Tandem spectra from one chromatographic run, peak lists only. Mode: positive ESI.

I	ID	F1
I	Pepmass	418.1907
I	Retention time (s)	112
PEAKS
194.064:100
137.001:41
418.191:27
282.169:15
208.080:10
265.142:7
195.066:6

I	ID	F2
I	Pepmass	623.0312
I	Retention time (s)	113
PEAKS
623.032:100
540.004:89
477.985:36
558.016:27
475.989:24
393.965:23
455.983:18
413.970:14
415.969:14
331.943:11

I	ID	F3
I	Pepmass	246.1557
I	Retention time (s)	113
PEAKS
85.001:100
146.038:14
187.079:11
246.157:11
188.053:10
144.059:9
144.079:6
118.040:6
147.044:6
86.069:5

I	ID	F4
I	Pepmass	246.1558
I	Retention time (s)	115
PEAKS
85.001:100
146.037:13
187.078:11
246.158:8
144.079:8
86.006:7
188.050:5

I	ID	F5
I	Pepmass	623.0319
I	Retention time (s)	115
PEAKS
623.031:100
540.004:85
477.985:29
558.016:25
475.990:16
393.963:16
455.982:15
415.965:10
413.972:10
331.946:9

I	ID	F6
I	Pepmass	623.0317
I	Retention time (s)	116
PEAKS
623.031:100
540.005:80
477.985:30
558.015:25
475.988:19
455.984:18
393.965:16
415.967:13
413.974:12
541.008:12

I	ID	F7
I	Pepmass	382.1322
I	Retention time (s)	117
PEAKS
259.095:100
130.043:60
213.085:53
260.097:17
177.072:16
214.089:9
131.047:9
149.075:4
162.070:4
158.039:4

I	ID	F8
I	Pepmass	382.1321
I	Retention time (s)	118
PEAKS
259.094:100
130.042:96
213.086:54
177.073:10
260.097:10
131.044:9
138.069:6
158.040:6
214.088:6
168.060:4

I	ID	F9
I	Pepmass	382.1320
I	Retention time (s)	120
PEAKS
259.094:100
130.042:84
213.086:45
177.072:25
260.098:19
131.044:6
214.087:5
84.018:5
261.100:4
178.075:4

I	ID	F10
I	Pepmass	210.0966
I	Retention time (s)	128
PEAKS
136.053:100
121.028:13
120.020:11
86.071:5
137.037:5
195.013:4

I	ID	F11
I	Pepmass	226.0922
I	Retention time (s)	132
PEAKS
152.050:100
180.047:20
226.092:12
153.053:6
93.031:6
150.046:5
120.021:3
181.051:3

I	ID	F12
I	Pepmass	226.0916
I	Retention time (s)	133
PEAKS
152.050:100
180.047:22
226.092:11
153.053:7
150.046:6
93.031:5
120.021:5
166.066:3

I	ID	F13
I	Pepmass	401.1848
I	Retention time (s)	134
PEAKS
162.071:100
138.069:94
177.072:76
194.100:70
291.121:59
163.056:54
150.071:32
180.085:28
341.161:25
121.041:25

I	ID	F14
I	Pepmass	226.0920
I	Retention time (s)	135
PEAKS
152.050:100
180.047:20
226.092:10
153.053:7
93.031:7
150.047:5
120.020:4

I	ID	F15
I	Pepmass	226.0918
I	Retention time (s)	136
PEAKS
152.050:100
180.046:19
226.092:11
153.053:6
93.031:6
120.021:6
150.047:5
166.067:3

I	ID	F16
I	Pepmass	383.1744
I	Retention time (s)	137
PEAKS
177.072:100
162.071:39
138.069:33
194.100:18
121.041:15
145.045:14
217.081:12
235.097:11
291.123:11
163.055:9

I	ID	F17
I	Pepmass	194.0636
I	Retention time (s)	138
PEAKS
120.021:100
106.040:14
92.024:14
151.041:12
121.021:9
194.063:5
166.066:3

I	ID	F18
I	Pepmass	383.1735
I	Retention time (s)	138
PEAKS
177.072:100
138.069:23
162.072:19
149.073:15
145.042:13
163.057:10
194.099:9
178.073:8
189.087:7
97.040:6

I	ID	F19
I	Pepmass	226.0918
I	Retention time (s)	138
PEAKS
152.050:100
226.089:18
180.048:15
153.051:6
150.047:5
93.032:5
162.014:4
120.020:4
166.066:4

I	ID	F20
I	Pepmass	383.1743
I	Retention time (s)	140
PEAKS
177.071:100
162.071:25
138.071:21
194.100:15
178.076:13
145.044:11
291.122:10
149.076:10
117.046:9
165.072:8

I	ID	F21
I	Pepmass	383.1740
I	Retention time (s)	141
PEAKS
177.071:100
162.071:28
138.068:28
194.102:20
149.075:14
134.072:9
178.075:8
273.110:7
291.124:7
163.055:7

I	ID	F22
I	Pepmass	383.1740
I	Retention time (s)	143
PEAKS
177.072:100
138.069:36
162.071:26
194.101:18
145.044:17
178.076:13
149.076:12
121.042:11
273.111:8
217.085:7

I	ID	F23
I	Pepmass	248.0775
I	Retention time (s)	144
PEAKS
123.020:100
95.023:14
165.035:10
84.017:6
124.023:5

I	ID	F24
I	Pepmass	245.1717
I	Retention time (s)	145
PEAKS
123.021:100
95.023:33
146.039:17
118.041:13
86.068:11
188.050:9
144.060:5
165.039:4
98.031:4
132.057:4

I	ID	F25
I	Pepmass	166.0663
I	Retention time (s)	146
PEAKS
120.021:100
120.057:30
122.037:13
92.023:13
93.031:11
121.024:9
106.040:7
107.047:6
133.053:6
166.067:6

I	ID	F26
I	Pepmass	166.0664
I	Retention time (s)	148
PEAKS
120.021:100
120.057:34
92.023:17
122.036:15
121.024:11
93.031:9
106.040:7
94.039:6
133.053:5
166.066:4

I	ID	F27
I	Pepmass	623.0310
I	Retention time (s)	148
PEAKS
623.032:100
540.005:86
477.985:34
558.014:29
455.982:19
475.991:16
393.963:16
541.008:11
415.966:10
413.969:9

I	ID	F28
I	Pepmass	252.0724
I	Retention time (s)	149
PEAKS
188.052:100
106.040:50
152.049:19
150.036:15
108.020:14
160.056:12
178.030:10
206.062:9
189.055:9
234.062:8

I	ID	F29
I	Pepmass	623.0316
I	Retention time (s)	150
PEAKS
623.031:100
540.004:70
477.985:26
558.014:25
475.990:15
393.962:14
455.983:11
415.967:10
541.006:8
413.973:7

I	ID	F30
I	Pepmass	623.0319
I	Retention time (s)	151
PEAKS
623.032:100
540.005:78
477.985:28
558.016:25
393.963:17
475.989:15
455.982:14
415.966:9
541.008:8
331.944:7

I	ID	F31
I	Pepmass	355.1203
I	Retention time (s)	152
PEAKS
232.082:100
186.073:94
131.026:61
156.060:13
233.085:12
187.077:11
130.042:6
132.030:6
103.029:6

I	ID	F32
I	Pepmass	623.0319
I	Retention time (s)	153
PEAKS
623.032:100
540.005:71
477.986:30
558.014:20
475.989:16
393.964:15
455.983:12
413.969:10
415.968:9
331.945:9

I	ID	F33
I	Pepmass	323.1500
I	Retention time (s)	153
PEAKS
177.072:100
139.053:27
137.036:25
138.070:23
178.075:22
120.022:18
149.074:18
165.035:17
146.044:16
179.051:14

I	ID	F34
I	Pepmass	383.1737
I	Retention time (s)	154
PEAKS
177.072:100
162.071:31
138.069:24
194.100:17
149.075:13
178.075:11
145.043:11
121.041:11
291.122:7
117.046:7

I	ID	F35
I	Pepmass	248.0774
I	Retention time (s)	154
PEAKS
123.021:100
95.023:15
165.035:11
124.024:8
84.016:5

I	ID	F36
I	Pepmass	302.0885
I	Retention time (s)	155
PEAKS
106.001:100
139.979:19
84.017:12
121.967:12
130.010:12
192.976:11
158.097:7
270.061:7
206.957:6
111.998:5

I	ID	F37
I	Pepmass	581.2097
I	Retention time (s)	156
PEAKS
270.060:100
106.001:71
271.064:27
302.088:16
289.113:6
322.056:4
165.036:4
288.067:4
177.070:3
303.089:3

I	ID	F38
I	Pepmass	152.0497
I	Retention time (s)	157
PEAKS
120.021:100
137.025:56
121.024:11
92.023:7
138.029:4

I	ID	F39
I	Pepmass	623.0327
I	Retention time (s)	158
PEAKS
623.032:100
540.005:67
477.987:26
558.014:21
475.989:14
393.961:14
455.981:11
415.965:9
413.972:8
541.004:7

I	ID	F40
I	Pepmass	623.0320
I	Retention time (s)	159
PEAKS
623.031:100
540.003:89
477.985:37
558.014:29
475.990:21
393.963:17
455.983:16
415.966:13
413.970:12
351.952:12

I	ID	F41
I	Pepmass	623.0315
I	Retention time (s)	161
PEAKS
623.031:100
540.004:82
477.985:32
558.014:26
393.962:22
475.988:21
455.984:16
413.970:10
415.964:10
331.944:10

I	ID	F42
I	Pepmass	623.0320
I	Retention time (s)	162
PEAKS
623.032:100
540.004:79
477.984:27
558.014:23
475.988:17
455.982:16
393.964:14
541.006:12
413.970:11
415.968:9

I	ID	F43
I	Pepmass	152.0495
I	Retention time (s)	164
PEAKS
118.989:100
93.031:89
119.996:46
152.050:45
74.994:43
102.993:36
135.021:29
120.020:27
92.022:13
91.999:10

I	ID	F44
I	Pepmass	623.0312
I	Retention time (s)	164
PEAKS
623.030:100
540.004:73
477.986:25
558.016:22
393.964:16
475.989:16
455.981:12
413.970:11
415.967:10
351.948:9

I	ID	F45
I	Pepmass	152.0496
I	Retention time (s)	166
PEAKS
118.989:100
93.031:63
119.996:50
152.050:37
102.992:35
120.022:30
135.020:29
74.994:28
92.023:12
137.025:10

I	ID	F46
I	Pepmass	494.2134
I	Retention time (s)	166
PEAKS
162.002:100
143.990:26
245.107:26
151.089:26
169.103:25
227.095:18
133.079:18
419.175:15
348.141:14
115.993:13

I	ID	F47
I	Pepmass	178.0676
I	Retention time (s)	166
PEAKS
135.046:100
106.040:59
117.033:42
106.016:41
134.037:34
132.059:22
93.030:22
120.022:21
178.066:14
79.024:13

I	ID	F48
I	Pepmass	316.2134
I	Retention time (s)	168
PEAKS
164.050:100
136.053:94
134.037:34
106.040:29
152.050:15
121.027:11
165.055:10
137.056:6
135.040:6
120.022:5

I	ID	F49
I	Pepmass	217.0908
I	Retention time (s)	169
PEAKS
155.049:100
111.019:61
173.061:47
83.021:34
113.035:19
99.020:13
127.053:13
129.032:11
101.035:11
137.036:10

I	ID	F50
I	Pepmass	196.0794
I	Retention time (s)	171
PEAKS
120.021:100
164.050:30
122.036:20
121.028:19
107.048:11
152.049:10
134.038:10
135.045:8
136.053:6
150.070:6

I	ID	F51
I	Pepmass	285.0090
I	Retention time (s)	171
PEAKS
108.020:100
92.023:84
155.990:76
134.036:12
129.993:12
110.036:11
93.024:6
156.995:6
65.007:4
150.038:4

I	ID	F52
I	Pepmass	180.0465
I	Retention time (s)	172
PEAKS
120.020:100
93.031:54
92.023:39
152.050:24
180.046:19
104.000:10
121.024:6
65.009:5
76.001:4
110.035:4

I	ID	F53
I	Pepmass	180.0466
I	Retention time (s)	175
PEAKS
120.021:100
93.031:78
92.023:55
152.050:22
180.047:17
104.001:15
65.009:14
121.023:8
76.003:6
125.024:6

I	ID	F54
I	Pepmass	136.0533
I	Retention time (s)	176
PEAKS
120.021:100
93.031:56
106.040:35
92.022:17
107.046:14
121.026:14
91.028:12
94.034:8
108.055:5
65.010:3

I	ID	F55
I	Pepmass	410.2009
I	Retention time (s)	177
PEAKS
188.052:100
146.039:45
189.055:20
144.058:13
118.042:6
170.042:6
147.043:5
164.048:5
335.093:5
136.052:5

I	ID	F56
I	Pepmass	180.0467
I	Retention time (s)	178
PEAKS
120.021:100
93.031:50
92.023:40
163.040:20
106.037:18
94.038:17
152.049:16
65.010:12
104.002:11
146.037:10

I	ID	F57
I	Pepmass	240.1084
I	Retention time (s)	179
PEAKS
166.066:100
151.042:35
120.021:15
167.070:9
240.108:9
194.064:5
107.048:5

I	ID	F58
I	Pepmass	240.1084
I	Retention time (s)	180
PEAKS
166.066:100
151.042:40
120.021:19
167.070:8
240.109:6
107.048:5
194.063:5
152.045:3

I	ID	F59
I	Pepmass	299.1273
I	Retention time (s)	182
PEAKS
136.053:100
164.050:36
120.020:30
121.029:22
137.055:12
255.099:11
106.039:10
180.046:8
265.084:8
135.054:7

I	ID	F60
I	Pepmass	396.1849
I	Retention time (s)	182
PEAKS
188.052:100
146.039:33
321.111:10
189.059:9
144.059:8
335.128:6
118.042:5
119.045:4
147.041:4
170.042:4

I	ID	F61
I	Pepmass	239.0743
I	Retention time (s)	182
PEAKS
166.067:100
151.043:29
120.022:24
194.066:11
132.022:7
167.069:6
107.048:5
152.045:5
145.057:5
164.055:5

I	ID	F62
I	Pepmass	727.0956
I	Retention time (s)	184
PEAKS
673.061:100
674.062:54
691.066:27
617.066:25
618.072:22
645.054:18
710.088:15
692.077:13
693.061:13
675.055:12

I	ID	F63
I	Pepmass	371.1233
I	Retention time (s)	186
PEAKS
188.053:100
123.020:53
160.055:28
120.020:27
189.056:21
122.037:8
132.059:8
132.016:7
165.035:7
205.080:4

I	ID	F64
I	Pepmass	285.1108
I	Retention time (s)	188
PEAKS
136.053:100
164.050:87
122.036:35
121.029:15
94.039:11
137.057:9
165.054:8
120.020:6
106.040:5

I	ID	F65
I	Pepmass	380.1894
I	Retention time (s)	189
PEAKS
188.052:100
146.038:49
144.059:12
189.055:11
147.042:6
118.041:5
170.042:4
134.037:3

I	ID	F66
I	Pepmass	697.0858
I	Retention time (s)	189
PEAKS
615.056:100
587.061:74
641.040:55
643.048:50
616.059:41
499.026:41
642.042:40
661.060:35
588.068:30
633.062:30

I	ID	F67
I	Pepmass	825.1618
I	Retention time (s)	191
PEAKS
757.111:100
758.116:41
701.128:38
788.100:34
787.120:31
731.130:30
789.129:20
732.125:20
641.031:17
759.119:16

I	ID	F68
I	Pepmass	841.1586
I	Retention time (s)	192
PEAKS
771.127:100
772.133:49
715.136:44
821.163:37
803.149:35
745.146:24
839.175:23
789.124:20
823.151:17
746.148:17

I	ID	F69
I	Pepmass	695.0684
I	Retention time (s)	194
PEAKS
641.036:100
642.040:50
615.057:35
643.048:27
529.056:24
587.061:22
585.045:22
530.055:15
661.060:12
588.067:12

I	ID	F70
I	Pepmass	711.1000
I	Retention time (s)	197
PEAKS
615.056:100
587.060:91
643.052:75
616.058:39
644.053:33
588.063:32
559.066:30
661.062:29
481.014:22
161.003:17

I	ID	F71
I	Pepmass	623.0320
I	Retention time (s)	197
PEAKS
623.032:100
540.003:75
477.986:30
558.014:25
475.989:16
393.964:15
455.983:11
413.971:10
541.008:9
415.967:9

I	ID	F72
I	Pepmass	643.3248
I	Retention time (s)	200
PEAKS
425.190:100
397.194:31
426.195:22
643.326:12
398.196:9
443.203:8
407.180:7
310.125:4
369.201:4
381.199:4

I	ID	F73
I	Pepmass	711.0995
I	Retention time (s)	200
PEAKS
587.060:100
615.053:91
643.052:77
616.057:53
661.061:36
588.061:33
559.062:33
644.053:30
641.039:26
642.043:25

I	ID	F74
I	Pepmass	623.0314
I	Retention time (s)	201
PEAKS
623.031:100
540.004:74
477.985:27
558.013:24
475.990:15
393.963:14
455.983:13
413.971:10
415.964:10
541.009:8

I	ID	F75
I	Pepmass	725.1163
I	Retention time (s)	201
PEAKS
657.067:100
601.076:46
658.070:41
675.078:29
602.080:17
629.073:16
693.089:15
676.081:11
659.075:11
545.085:7

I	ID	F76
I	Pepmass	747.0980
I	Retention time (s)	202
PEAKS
685.098:100
747.097:99
729.089:80
711.079:60
657.075:48
686.100:42
655.086:34
730.093:34
703.105:33
712.081:32

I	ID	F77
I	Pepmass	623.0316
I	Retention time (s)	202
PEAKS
623.033:100
540.003:76
477.985:32
558.017:24
475.991:18
393.964:16
455.983:14
413.971:12
541.009:11
415.967:10

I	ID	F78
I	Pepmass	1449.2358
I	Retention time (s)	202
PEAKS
693.089:100
675.078:47
694.093:35
657.068:26
676.084:18
629.073:12
658.071:10
695.097:9
725.113:8
747.102:7

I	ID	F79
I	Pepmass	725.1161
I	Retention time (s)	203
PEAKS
657.067:100
601.077:49
658.070:39
675.077:28
602.080:19
629.071:16
693.090:15
676.080:11
659.074:11
545.085:9

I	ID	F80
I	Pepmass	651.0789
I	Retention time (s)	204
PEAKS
615.055:100
503.073:66
531.069:43
616.056:43
504.075:24
559.064:24
161.003:22
617.065:15
532.072:14
133.006:14

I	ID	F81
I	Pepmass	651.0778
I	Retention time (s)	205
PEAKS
615.056:100
503.072:69
531.067:53
616.059:38
161.003:29
559.066:24
504.076:24
133.006:18
532.071:15
519.068:13

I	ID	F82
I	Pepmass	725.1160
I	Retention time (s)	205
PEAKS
657.067:100
658.071:42
601.075:39
675.081:29
629.074:13
602.081:13
676.078:13
693.087:12
659.072:10
545.083:8

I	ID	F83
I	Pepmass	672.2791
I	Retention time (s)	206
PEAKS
454.146:100
426.151:38
455.149:23
672.278:18
472.157:12
427.153:8
452.149:7
227.033:5
456.151:4
424.154:4

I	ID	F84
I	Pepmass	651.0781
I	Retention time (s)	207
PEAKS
615.055:100
503.074:76
531.067:41
616.059:38
504.076:21
161.003:18
133.005:17
559.066:17
617.068:14
519.068:14

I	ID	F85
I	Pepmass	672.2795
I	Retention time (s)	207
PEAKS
454.144:100
426.151:47
455.148:29
672.277:20
427.153:11
472.159:11
452.150:10
437.134:6
456.143:6
521.119:6

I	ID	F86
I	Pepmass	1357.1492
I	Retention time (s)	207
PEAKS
679.074:100
643.052:87
661.063:82
615.057:67
680.077:35
644.055:32
662.066:29
616.059:22
633.068:16
681.079:9

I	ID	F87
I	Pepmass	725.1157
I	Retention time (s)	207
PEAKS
657.068:100
601.076:45
658.072:41
675.079:22
656.060:18
602.081:15
693.093:12
676.081:11
629.068:10
545.088:9

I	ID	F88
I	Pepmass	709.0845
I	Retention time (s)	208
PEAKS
641.036:100
642.040:50
529.053:31
585.044:20
659.046:15
643.044:15
530.057:13
586.051:11
660.051:8
587.056:6

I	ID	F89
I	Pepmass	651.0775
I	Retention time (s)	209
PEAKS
615.056:100
503.073:67
531.069:51
616.057:49
559.063:28
504.077:28
161.004:26
519.070:19
532.070:17
133.006:14

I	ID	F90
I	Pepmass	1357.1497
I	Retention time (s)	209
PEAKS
679.073:100
643.050:77
661.062:77
615.055:62
680.076:34
662.066:30
644.055:28
616.061:24
633.067:13
681.084:9

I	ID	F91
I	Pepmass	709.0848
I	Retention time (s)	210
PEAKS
641.035:100
642.041:52
529.053:28
585.045:25
643.045:17
659.046:16
530.059:12
586.048:10
660.048:6
615.056:6

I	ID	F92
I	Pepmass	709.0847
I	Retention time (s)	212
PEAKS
641.035:100
642.041:47
529.055:27
585.046:22
643.044:16
659.047:14
530.057:12
586.049:10
660.051:8
587.059:6

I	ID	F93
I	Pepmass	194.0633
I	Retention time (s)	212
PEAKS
120.020:100
134.037:38
121.024:14
92.023:13
106.040:9
105.022:5
194.060:5
135.042:4

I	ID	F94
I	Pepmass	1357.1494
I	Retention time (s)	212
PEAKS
679.074:100
661.061:85
643.051:72
615.057:60
680.078:43
644.054:32
662.067:31
616.059:27
633.068:11
681.080:10

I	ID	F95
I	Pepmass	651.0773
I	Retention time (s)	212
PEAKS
615.055:100
503.073:67
531.070:35
616.064:29
504.077:24
161.004:22
133.005:21
559.065:20
519.070:14
617.062:14

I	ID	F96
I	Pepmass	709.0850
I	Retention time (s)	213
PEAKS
641.036:100
642.041:54
585.046:29
529.054:28
643.045:16
659.047:15
530.059:14
586.051:10
587.058:10
615.057:9

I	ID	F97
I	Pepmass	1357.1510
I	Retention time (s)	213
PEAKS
679.075:100
661.064:89
643.052:74
615.056:61
680.079:38
662.067:28
644.055:27
616.059:25
633.067:14
663.073:11

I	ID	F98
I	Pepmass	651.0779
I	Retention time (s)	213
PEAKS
615.056:100
503.074:70
531.069:49
616.061:38
559.065:25
504.079:22
161.003:21
133.006:21
532.070:20
617.065:19

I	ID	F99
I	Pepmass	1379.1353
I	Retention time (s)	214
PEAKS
701.057:100
702.060:39
679.072:13
683.043:9
703.056:8
680.074:8
661.059:7
662.071:5
698.550:4
1038.094:4

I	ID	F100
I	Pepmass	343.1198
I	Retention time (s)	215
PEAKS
120.021:100
164.051:92
134.038:42
136.053:42
165.053:8
121.026:7
188.052:5
137.059:4

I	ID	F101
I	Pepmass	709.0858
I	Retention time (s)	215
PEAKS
641.036:100
642.042:52
529.054:21
585.042:19
659.048:16
643.045:15
615.055:9
587.059:9
530.058:8
660.052:7

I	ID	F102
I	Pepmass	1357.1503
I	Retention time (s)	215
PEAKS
679.073:100
661.062:88
643.052:88
615.056:68
644.057:41
680.078:41
662.066:35
616.061:25
633.070:17
681.080:9

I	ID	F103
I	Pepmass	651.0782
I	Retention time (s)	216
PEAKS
615.056:100
503.073:66
531.069:46
616.060:31
133.006:22
559.065:21
161.002:20
504.076:16
519.070:16
617.064:15

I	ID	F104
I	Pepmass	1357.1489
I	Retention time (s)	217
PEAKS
679.073:100
661.062:74
643.052:69
615.056:58
680.076:37
644.056:29
662.068:29
616.061:23
633.066:13
681.083:10

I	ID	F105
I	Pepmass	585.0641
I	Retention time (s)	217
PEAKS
567.049:100
585.066:47
511.060:29
541.070:27
568.053:25
558.007:20
184.053:17
512.059:12
542.070:7
536.039:6

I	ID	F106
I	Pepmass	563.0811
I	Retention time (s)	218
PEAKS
457.051:100
485.047:70
429.056:67
458.054:27
401.060:23
433.086:22
323.009:21
430.060:18
489.078:17
503.054:17

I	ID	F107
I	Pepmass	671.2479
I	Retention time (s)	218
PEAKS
453.115:100
425.121:93
671.246:66
454.120:21
471.133:20
470.144:17
298.051:17
604.097:17
470.056:16
472.156:13

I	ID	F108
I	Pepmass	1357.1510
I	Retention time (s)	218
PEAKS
679.073:100
643.051:83
661.063:75
615.057:69
680.079:41
662.066:32
644.055:31
616.061:25
633.067:12
681.078:10

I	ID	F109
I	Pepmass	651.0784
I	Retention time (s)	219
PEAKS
615.055:100
503.073:68
531.070:50
616.057:47
504.079:21
161.004:20
559.064:20
617.061:16
133.006:15
519.072:14

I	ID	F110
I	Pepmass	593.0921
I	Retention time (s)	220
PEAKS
543.051:100
544.056:33
459.066:25
487.062:24
499.065:10
561.055:8
431.070:8
415.074:8
488.062:8
460.070:7

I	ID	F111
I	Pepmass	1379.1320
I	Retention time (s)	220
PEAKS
701.055:100
702.060:38
683.044:19
679.078:15
703.064:11
684.055:10
661.062:10
680.074:7
615.059:7
643.048:6

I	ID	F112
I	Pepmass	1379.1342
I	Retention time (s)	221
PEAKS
701.055:100
702.061:34
683.047:24
679.072:12
615.057:10
661.062:9
684.049:7
703.065:7
680.077:7
657.060:7

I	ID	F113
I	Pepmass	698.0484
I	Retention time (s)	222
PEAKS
643.051:100
641.034:99
683.044:81
615.053:65
642.041:41
644.052:41
661.059:41
679.073:39
587.061:38
665.037:29

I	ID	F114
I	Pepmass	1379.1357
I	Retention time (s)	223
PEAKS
701.057:100
702.062:35
683.046:22
703.058:10
679.070:9
643.049:8
684.046:7
657.069:6
689.043:6
661.058:5

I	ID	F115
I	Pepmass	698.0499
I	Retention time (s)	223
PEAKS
643.046:100
683.044:78
641.035:71
661.063:68
615.055:65
642.038:41
587.056:38
644.050:35
616.055:32
679.073:32

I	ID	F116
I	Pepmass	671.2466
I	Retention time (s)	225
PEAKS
425.119:100
453.115:91
671.247:85
298.047:27
426.121:25
471.127:16
454.115:15
604.102:15
228.018:14
472.145:14

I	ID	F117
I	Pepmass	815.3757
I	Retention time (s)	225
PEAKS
815.377:100
718.101:7
146.039:5
136.051:5
378.173:5
421.171:5
770.364:4
719.099:4
285.119:3
798.365:3

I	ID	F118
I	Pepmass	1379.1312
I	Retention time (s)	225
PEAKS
701.057:100
702.059:36
683.047:18
679.072:12
684.047:12
703.068:9
643.046:8
615.052:7
661.059:7
616.066:5

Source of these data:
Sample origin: Pisolithus arhizus
Instrument: impact HD
Sample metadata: setting: wild collected, mushroom festival, rural; extract: methanol; material: mushroom fruiting body tissue
Title: Mount Pisgah Mushrooms 2019 Samples
MassIVE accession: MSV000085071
